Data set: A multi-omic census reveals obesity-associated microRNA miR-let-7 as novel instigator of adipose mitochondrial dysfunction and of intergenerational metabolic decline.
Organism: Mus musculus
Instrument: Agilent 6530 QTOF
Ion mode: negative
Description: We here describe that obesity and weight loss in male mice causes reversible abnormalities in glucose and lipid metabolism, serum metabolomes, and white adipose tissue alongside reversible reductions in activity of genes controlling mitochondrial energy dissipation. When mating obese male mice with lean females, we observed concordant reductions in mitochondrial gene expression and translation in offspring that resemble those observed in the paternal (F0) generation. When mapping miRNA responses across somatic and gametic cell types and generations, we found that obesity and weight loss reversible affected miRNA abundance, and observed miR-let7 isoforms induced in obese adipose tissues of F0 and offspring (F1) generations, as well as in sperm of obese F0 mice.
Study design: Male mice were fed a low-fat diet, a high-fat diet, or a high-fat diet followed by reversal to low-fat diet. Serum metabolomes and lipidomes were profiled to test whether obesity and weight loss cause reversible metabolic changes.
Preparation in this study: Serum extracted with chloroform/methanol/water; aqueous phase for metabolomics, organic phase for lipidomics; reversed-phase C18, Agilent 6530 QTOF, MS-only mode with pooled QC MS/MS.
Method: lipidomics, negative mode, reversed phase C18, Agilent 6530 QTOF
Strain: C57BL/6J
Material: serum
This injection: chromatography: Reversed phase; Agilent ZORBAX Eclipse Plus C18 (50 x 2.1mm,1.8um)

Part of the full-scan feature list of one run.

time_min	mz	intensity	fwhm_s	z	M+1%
8.56	489.287	1.2e3	6	-	-
8.57	100.999	2.1e3	9	-	-
8.57	142.116	1.0e3	6	-	-
8.58	523.005	1.2e3	17	-	-
8.58	1016.805	1.1e3	15	-	-
8.58	325.184	1.1e3	12	-	-
8.60	403.120	1.3e3	27	-	-
8.60	197.963	1.3e3	15	-	-
8.60	397.223	1.5e3	14	-	-
8.60	202.986	1.1e3	6	-	-
8.61	277.183	1.9e3	79	-	-
8.61	401.136	1.1e3	26	-	-
8.62	223.140	2.5e3	35	-	-
8.62	203.025	1.8e3	21	-	-
8.62	686.999	1.3e3	52	-	-
8.62	478.990	1.1e3	10	-	-
8.62	307.025	1.1e3	10	-	-
8.63	358.996	2.1e3	82	-	-
8.64	440.996	1.2e3	3	-	-
8.65	375.177	1.3e3	17	-	-
8.65	171.093	1.1e3	4	-	-
8.65	381.221	1.0e3	3	-	-
8.65	253.214	2.6e3	5	-	-
8.65	240.978	1.4e3	12	-	-
8.65	366.998	1.2e3	12	-	-
8.65	288.028	1.2e3	3	-	-
8.65	712.646	1.2e3	2	-	-
8.65	750.694	1.1e3	9	1	66
8.65	1037.006	1.1e3	3	-	-
8.66	174.001	1.9e3	136	-	-
8.66	159.076	1.7e3	10	-	-
8.66	337.228	1.5e3	43	-	-
8.66	1040.801	1.2e3	3	1	66
8.66	483.138	1.1e3	14	-	-
8.67	482.149	1.3e3	21	-	-
8.67	197.963	1.3e3	3	-	-
8.67	1036.992	1.1e3	6	-	-
8.67	203.098	1.1e3	12	-	-
8.68	150.997	1.4e3	9	-	-
8.68	423.135	1.3e3	6	-	-
